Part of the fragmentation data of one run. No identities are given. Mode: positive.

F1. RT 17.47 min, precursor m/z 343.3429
131.104 → 6 | 153.039 → 8 | 184.170 → 5 | 191.129 → 6 | 199.062 → 100 | 199.975 → 5
231.062 → 65 | 311.120 → 43 | 312.088 → 10 | 315.118 → 17

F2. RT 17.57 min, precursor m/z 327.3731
131.096 → 41 | 186.119 → 32 | 191.038 → 15 | 199.009 → 88 | 199.971 → 8 | 225.079 → 8
229.091 → 10 | 230.092 → 52 | 231.034 → 100 | 232.020 → 13 | 234.909 → 8 | 246.059 → 19
247.049 → 11 | 251.023 → 11 | 265.096 → 16 | 272.991 → 8 | 280.202 → 9 | 293.173 → 8
295.031 → 38 | 299.144 → 23 | 300.178 → 8 | 313.162 → 16

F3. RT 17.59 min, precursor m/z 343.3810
135.008 → 10 | 153.072 → 13 | 174.116 → 6 | 188.965 → 6 | 194.053 → 5 | 199.028 → 95
200.041 → 17 | 213.022 → 7 | 230.086 → 9 | 231.060 → 100 | 240.199 → 7 | 257.008 → 5
283.149 → 6 | 296.267 → 16 | 297.095 → 9 | 301.804 → 14 | 307.117 → 5 | 311.049 → 57
315.124 → 24 | 319.807 → 6 | 322.074 → 11 | 327.744 → 6

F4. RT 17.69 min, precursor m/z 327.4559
131.066 → 49 | 149.085 → 11 | 159.100 → 18 | 186.198 → 40 | 191.078 → 26 | 195.069 → 12
199.004 → 100 | 199.929 → 20 | 213.050 → 24 | 230.103 → 47 | 231.066 → 84 | 243.077 → 21
246.125 → 19 | 252.076 → 13 | 265.089 → 18 | 285.106 → 28 | 286.077 → 15 | 295.018 → 35
303.008 → 14 | 307.173 → 11 | 312.029 → 11 | 313.108 → 18

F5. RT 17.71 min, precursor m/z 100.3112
100.519 → 100

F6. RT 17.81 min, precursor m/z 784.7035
502.378 → 80 | 504.514 → 36 | 523.853 → 30 | 527.313 → 100 | 565.275 → 28 | 598.221 → 32
599.402 → 30 | 641.053 → 31 | 721.214 → 29 | 738.772 → 26 | 750.720 → 32 | 753.578 → 26
760.340 → 43 | 763.505 → 56 | 764.777 → 71 | 765.393 → 59 | 766.628 → 47 | 767.387 → 70
767.691 → 36 | 774.871 → 52 | 779.142 → 62 | 781.737 → 30

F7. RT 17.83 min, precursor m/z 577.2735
211.080 → 33 | 239.077 → 17 | 251.142 → 40 | 273.111 → 30 | 300.306 → 25 | 326.202 → 60
327.191 → 44 | 336.146 → 23 | 393.178 → 16 | 396.324 → 18 | 461.203 → 65 | 502.273 → 29
519.419 → 17 | 536.227 → 17 | 543.403 → 30 | 544.171 → 27 | 551.573 → 18 | 555.059 → 22
557.394 → 20 | 558.468 → 54 | 566.419 → 21 | 575.313 → 100

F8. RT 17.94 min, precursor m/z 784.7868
501.343 → 32 | 502.423 → 65 | 503.137 → 30 | 525.214 → 24 | 527.271 → 35 | 529.367 → 24
575.241 → 24 | 664.225 → 23 | 722.242 → 39 | 723.504 → 27 | 725.897 → 23 | 762.199 → 23
763.572 → 42 | 765.257 → 31 | 765.670 → 38 | 766.551 → 22 | 778.567 → 100 | 779.385 → 52
779.647 → 54 | 781.548 → 56 | 781.808 → 22 | 782.486 → 27

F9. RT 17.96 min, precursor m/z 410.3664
134.135 → 13 | 162.075 → 32 | 163.067 → 6 | 190.071 → 72 | 191.058 → 9 | 283.177 → 100
284.155 → 18 | 287.167 → 4 | 288.825 → 12 | 289.111 → 20

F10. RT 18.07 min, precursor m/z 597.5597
199.010 → 41 | 293.101 → 47 | 311.116 → 84 | 312.174 → 31 | 535.492 → 46 | 543.324 → 54
544.460 → 32 | 550.464 → 36 | 551.254 → 47 | 552.297 → 31 | 555.135 → 33 | 556.472 → 27
557.160 → 26 | 562.710 → 28 | 565.338 → 37 | 566.438 → 33 | 575.149 → 30 | 577.610 → 25
577.939 → 51 | 578.454 → 27 | 580.491 → 100 | 581.490 → 63

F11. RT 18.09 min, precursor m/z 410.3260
134.131 → 9 | 162.063 → 33 | 163.093 → 6 | 190.045 → 73 | 191.038 → 7 | 283.166 → 100
284.128 → 18 | 289.054 → 27

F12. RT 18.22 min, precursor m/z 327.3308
131.066 → 27 | 174.966 → 10 | 186.233 → 25 | 191.114 → 14 | 199.039 → 100 | 200.010 → 13
229.109 → 10 | 230.031 → 51 | 231.039 → 96 | 244.900 → 9 | 245.951 → 22 | 280.752 → 11
282.174 → 22 | 295.064 → 31 | 296.054 → 9 | 297.115 → 11 | 298.882 → 12 | 299.157 → 17
311.109 → 16 | 313.040 → 34 | 314.064 → 9 | 325.812 → 15

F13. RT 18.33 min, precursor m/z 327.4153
131.169 → 36 | 159.062 → 12 | 191.092 → 18 | 199.060 → 100 | 199.827 → 11 | 207.991 → 15
229.006 → 15 | 230.096 → 72 | 231.122 → 99 | 231.963 → 12 | 246.064 → 32 | 253.868 → 20
256.014 → 9 | 280.788 → 14 | 284.006 → 11 | 295.094 → 30 | 299.130 → 12 | 302.771 → 9
304.757 → 10 | 308.991 → 9 | 313.132 → 16 | 325.823 → 13

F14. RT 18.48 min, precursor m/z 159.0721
113.009 → 10 | 114.976 → 19 | 141.982 → 48 | 147.961 → 11 | 148.954 → 18 | 149.936 → 100

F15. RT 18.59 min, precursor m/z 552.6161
359.919 → 12 | 361.884 → 100 | 362.864 → 9 | 455.150 → 6 | 488.913 → 6 | 490.348 → 11
490.730 → 9 | 491.146 → 12 | 491.541 → 12 | 491.937 → 12 | 492.273 → 14 | 492.683 → 16
493.193 → 16 | 493.990 → 7 | 494.363 → 6 | 494.797 → 9 | 495.439 → 7 | 520.358 → 6
521.217 → 7 | 523.149 → 10 | 523.472 → 10 | 523.797 → 11

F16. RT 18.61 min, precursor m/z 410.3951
134.063 → 7 | 162.094 → 33 | 163.094 → 4 | 190.044 → 63 | 191.069 → 8 | 283.143 → 100
284.116 → 12 | 289.079 → 21

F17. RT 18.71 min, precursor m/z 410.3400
134.099 → 10 | 162.104 → 36 | 163.103 → 5 | 190.043 → 74 | 190.990 → 5 | 283.148 → 100
284.168 → 22 | 289.053 → 26

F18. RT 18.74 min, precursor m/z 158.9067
113.001 → 14 | 115.082 → 14 | 116.026 → 7 | 138.098 → 6 | 141.863 → 15 | 148.908 → 7
149.965 → 100

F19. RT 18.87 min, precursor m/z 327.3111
191.205 → 15 | 199.067 → 100 | 213.046 → 12 | 230.083 → 27 | 231.049 → 76 | 235.066 → 12
246.018 → 18 | 253.944 → 28 | 267.128 → 17 | 274.773 → 13 | 280.906 → 13 | 282.812 → 15
284.931 → 12 | 285.960 → 11 | 295.000 → 17 | 295.166 → 9 | 302.769 → 31 | 303.760 → 18
308.145 → 37 | 309.128 → 11 | 310.077 → 23 | 313.046 → 10

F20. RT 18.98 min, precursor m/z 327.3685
131.098 → 56 | 189.135 → 15 | 199.008 → 97 | 209.172 → 13 | 213.052 → 18 | 230.042 → 77
231.048 → 100 | 253.883 → 27 | 280.080 → 21 | 280.841 → 24 | 281.904 → 18 | 282.235 → 12
282.873 → 13 | 284.265 → 16 | 295.117 → 43 | 296.078 → 17 | 302.772 → 93 | 303.858 → 13
305.234 → 12 | 308.161 → 40 | 310.821 → 21 | 313.081 → 47

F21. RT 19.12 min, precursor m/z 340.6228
111.147 → 7 | 136.972 → 11 | 149.082 → 8 | 151.001 → 12 | 173.147 → 8 | 211.053 → 6
234.053 → 8 | 247.277 → 24 | 265.059 → 8 | 265.256 → 9 | 293.818 → 100 | 294.762 → 18
295.153 → 10 | 297.004 → 14 | 298.148 → 6 | 307.264 → 9 | 310.858 → 12 | 313.025 → 10
313.236 → 8 | 314.303 → 7 | 322.368 → 9 | 339.097 → 17

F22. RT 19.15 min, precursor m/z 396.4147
169.100 → 29 | 170.959 → 18 | 251.199 → 24 | 253.087 → 28 | 271.147 → 100 | 283.094 → 32
293.207 → 27 | 294.141 → 25 | 307.192 → 33 | 311.257 → 18 | 325.283 → 23 | 334.037 → 19
335.272 → 20 | 337.385 → 47 | 338.308 → 19 | 338.929 → 19 | 363.296 → 99 | 364.333 → 41
367.916 → 31 | 377.306 → 33 | 378.280 → 54 | 394.812 → 18

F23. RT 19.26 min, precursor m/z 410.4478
134.141 → 7 | 162.073 → 36 | 190.048 → 61 | 191.043 → 7 | 283.158 → 100 | 284.134 → 22
288.871 → 6 | 289.117 → 12

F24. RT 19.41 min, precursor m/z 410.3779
189.960 → 26 | 263.866 → 40 | 283.116 → 100 | 284.147 → 66 | 384.866 → 41 | 387.897 → 25

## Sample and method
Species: Fungi
Acquired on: amaZon X
Preparation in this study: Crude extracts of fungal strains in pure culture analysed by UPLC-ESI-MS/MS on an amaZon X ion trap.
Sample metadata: setting: root endosphere isolate; method: UPLC-ESI-MS/MS, amaZon X; material: crude extract of pure fungal culture
Data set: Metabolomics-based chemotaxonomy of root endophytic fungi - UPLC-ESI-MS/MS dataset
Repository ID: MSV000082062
